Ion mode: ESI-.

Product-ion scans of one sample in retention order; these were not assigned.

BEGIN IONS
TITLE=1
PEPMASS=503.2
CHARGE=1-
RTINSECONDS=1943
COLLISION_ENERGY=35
160.9 2
260.9 1
279.2 1
281.0 2
292.9 57
293.9 6
304.1 2
313.4 2
318.9 5
321.0 2
323.0 10
324.0 4
325.0 1
366.0 2
367.0 2
368.0 3
385.1 2
411.6 1
416.5 1
418.9 5
420.0 15
421.1 1
434.0 4
435.0 9
436.1 3
441.4 10
442.5 4
443.4 1
444.8 12
446.8 6
456.2 25
456.8 100
457.8 21
458.9 10
460.1 3
481.8 2
END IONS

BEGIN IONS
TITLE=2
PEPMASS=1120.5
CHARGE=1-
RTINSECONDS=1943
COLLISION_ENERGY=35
560.3 18
561.3 4
604.3 8
622.3 3
656.0 3
664.2 15
665.3 5
722.2 20
723.3 5
760.2 4
766.4 6
826.3 9
827.2 5
854.3 18
855.4 9
884.3 10
885.4 3
898.3 12
899.4 4
911.1 4
912.0 7
916.4 11
917.4 4
928.3 9
929.2 4
946.3 11
947.4 5
958.3 34
959.4 8
988.3 52
989.4 26
1016.3 4
1060.3 52
1061.4 17
1078.3 100
1079.4 47
END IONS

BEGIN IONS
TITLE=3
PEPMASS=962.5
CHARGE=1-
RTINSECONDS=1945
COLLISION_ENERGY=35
916.3 100
END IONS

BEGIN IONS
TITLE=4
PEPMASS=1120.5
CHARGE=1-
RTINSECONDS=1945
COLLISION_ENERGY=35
560.2 15
561.3 5
604.4 6
622.3 5
656.3 4
664.2 18
665.2 5
700.2 3
722.2 20
723.3 5
760.3 4
766.2 6
826.3 8
827.4 3
854.3 16
855.3 8
884.3 10
898.3 13
899.4 5
911.3 3
912.1 3
916.3 9
917.4 3
928.3 9
929.5 3
946.3 6
947.3 3
958.3 32
959.4 13
988.3 59
989.4 25
1016.3 4
1060.3 40
1061.4 20
1078.3 100
1079.4 42
END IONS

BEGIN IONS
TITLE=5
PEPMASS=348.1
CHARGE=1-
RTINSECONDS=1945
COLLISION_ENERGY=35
207.0 100
208.1 4
278.8 6
281.0 2
290.8 43
303.0 2
304.0 97
305.1 7
320.9 1
END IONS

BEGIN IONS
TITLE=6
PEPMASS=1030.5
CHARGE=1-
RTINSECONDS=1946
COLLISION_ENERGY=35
916.3 2
984.2 100
END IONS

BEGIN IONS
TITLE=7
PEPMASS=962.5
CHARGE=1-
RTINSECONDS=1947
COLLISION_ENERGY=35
916.3 100
END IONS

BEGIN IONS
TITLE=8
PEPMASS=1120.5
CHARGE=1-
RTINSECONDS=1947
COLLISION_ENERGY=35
560.3 16
561.4 3
604.2 6
622.4 7
656.2 2
664.2 13
665.3 5
700.0 2
722.3 17
723.3 6
760.3 2
766.1 8
826.2 7
827.3 4
854.3 17
855.3 7
884.3 7
885.4 4
898.3 10
899.4 5
911.4 3
916.3 10
917.3 4
928.2 9
929.4 4
946.3 10
947.4 5
958.3 37
959.3 14
988.2 46
989.3 22
1016.2 2
1060.3 36
1061.4 18
1078.4 100
1079.4 42
END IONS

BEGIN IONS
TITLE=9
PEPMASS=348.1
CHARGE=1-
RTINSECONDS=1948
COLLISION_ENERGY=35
207.0 91
208.1 4
278.9 7
281.0 2
290.9 34
304.0 100
305.0 7
321.0 1
END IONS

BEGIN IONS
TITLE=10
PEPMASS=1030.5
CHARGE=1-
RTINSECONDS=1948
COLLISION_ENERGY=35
916.4 3
983.6 11
984.2 100
END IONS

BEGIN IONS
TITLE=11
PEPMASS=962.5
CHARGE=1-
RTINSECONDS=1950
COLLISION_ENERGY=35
916.3 100
END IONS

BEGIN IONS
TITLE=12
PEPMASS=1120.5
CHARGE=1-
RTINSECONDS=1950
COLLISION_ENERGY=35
398.2 2
560.3 18
561.5 5
604.3 7
605.2 5
656.1 5
664.3 15
665.3 6
668.2 3
722.3 24
723.3 6
766.3 5
826.3 10
827.5 6
854.3 24
855.4 7
884.4 7
885.2 4
898.2 19
911.8 4
916.4 10
917.3 3
928.2 16
929.3 3
946.4 13
958.3 50
959.3 9
988.3 69
989.4 20
1016.2 6
1059.7 6
1060.4 45
1061.4 18
1072.2 3
1078.4 100
1079.5 42
END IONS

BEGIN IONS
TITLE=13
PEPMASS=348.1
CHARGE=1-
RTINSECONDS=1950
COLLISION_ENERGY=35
207.0 95
208.1 5
278.8 7
280.9 2
291.0 41
304.0 100
305.0 8
320.8 2
END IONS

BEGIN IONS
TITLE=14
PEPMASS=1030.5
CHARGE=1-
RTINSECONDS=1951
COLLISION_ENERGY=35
916.3 3
984.1 100
END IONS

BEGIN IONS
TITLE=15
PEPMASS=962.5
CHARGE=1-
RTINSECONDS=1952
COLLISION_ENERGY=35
916.2 100
END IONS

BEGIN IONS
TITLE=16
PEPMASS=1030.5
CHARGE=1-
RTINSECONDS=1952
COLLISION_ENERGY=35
916.3 3
984.1 100
END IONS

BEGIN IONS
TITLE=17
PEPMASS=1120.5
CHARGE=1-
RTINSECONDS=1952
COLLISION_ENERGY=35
560.3 21
561.3 5
604.4 8
622.3 5
656.3 3
664.2 12
665.3 5
700.3 3
722.3 18
723.3 8
766.4 8
826.2 9
854.3 16
855.4 7
884.2 9
885.4 4
898.2 10
899.2 4
911.1 5
911.9 10
912.9 5
916.4 11
917.4 5
928.3 10
929.3 3
946.4 11
947.4 4
958.3 39
959.4 15
986.3 3
988.4 51
989.4 25
1060.3 36
1061.4 19
1078.4 100
1079.4 56
END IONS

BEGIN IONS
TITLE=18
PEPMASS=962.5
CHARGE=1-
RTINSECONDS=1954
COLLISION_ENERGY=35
916.3 100
END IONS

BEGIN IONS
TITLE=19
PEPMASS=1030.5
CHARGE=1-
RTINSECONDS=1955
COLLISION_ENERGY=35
916.4 3
984.1 100
END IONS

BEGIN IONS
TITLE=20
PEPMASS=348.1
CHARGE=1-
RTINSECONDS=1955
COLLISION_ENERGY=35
207.0 100
208.1 5
278.9 8
280.9 3
290.8 35
302.6 2
304.0 98
305.0 7
321.0 1
END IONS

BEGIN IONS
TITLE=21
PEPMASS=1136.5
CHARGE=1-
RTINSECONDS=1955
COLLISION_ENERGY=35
631.3 2
754.3 8
755.3 2
857.3 4
858.2 1
916.3 100
917.3 28
1041.2 5
1042.1 1
1088.1 2
1089.0 3
1090.2 2
END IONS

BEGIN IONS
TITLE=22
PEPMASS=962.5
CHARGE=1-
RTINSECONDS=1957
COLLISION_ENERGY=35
916.3 100
END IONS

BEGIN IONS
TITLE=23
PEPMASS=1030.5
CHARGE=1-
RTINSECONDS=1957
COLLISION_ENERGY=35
916.4 2
984.1 100
END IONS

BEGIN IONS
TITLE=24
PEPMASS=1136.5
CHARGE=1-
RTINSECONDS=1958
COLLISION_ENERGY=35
631.3 2
754.3 6
755.3 3
857.3 5
858.3 2
916.3 100
917.4 31
1041.7 2
1081.5 2
1088.1 5
1089.2 3
1090.2 2
END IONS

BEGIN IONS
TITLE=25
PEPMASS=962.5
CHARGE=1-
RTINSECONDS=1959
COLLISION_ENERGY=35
916.3 100
END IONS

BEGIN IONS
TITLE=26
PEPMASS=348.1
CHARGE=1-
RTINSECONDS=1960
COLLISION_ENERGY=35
207.0 97
208.0 4
279.0 7
280.9 3
290.9 38
304.0 100
305.1 7
320.9 1
END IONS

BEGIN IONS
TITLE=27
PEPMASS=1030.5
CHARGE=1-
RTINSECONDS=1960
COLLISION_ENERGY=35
916.4 2
984.1 100
END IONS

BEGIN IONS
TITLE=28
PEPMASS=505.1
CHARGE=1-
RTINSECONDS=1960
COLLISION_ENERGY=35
161.1 15
161.9 2
181.0 15
182.0 1
293.2 1
320.7 1
323.1 29
324.1 4
343.0 100
344.2 11
368.1 2
422.1 2
436.9 2
444.9 1
445.8 1
446.8 3
448.8 2
456.8 2
457.9 3
459.1 7
460.0 4
460.9 2
END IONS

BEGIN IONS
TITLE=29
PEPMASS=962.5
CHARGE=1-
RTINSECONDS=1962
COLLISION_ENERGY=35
916.3 100
END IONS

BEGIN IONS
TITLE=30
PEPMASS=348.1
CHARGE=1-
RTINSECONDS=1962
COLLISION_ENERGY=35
207.0 96
208.1 5
278.9 6
281.0 2
290.9 41
304.0 100
305.2 6
END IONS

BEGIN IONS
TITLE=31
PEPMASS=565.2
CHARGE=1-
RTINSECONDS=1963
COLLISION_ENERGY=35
271.0 100
272.0 14
323.1 1
445.0 9
446.1 2
495.6 1
496.6 1
517.8 1
518.9 2
520.0 2
520.9 1
527.1 1
END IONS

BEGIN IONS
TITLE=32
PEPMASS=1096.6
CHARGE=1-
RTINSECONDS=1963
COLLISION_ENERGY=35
1047.6 1
1048.3 17
1049.7 29
1050.4 100
END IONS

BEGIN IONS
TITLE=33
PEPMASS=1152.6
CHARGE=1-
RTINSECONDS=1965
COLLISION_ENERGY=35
1106.3 100
END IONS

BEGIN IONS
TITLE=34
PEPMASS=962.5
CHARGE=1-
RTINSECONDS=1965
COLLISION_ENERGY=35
599.3 1
916.3 100
END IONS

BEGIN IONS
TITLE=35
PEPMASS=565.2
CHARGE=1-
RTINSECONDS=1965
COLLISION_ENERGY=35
271.0 100
272.1 13
445.0 7
446.0 1
517.9 1
518.9 1
END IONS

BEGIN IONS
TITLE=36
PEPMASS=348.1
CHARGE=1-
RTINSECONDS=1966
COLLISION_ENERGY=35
207.0 100
208.0 5
278.9 6
280.9 2
290.8 38
302.9 2
304.0 97
305.1 9
320.9 2
END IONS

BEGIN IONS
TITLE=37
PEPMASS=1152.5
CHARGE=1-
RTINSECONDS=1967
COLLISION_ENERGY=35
1106.2 100
END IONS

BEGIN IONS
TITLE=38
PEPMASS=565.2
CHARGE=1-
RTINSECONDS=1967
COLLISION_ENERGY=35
177.0 2
271.0 100
272.1 15
445.1 7
446.1 1
517.8 1
518.9 1
520.0 1
END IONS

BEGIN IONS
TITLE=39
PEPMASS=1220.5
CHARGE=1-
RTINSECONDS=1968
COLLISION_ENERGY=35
1106.3 2
1128.3 1
1174.2 100
END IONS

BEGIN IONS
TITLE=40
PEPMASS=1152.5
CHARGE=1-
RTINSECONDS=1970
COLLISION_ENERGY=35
1106.3 100
END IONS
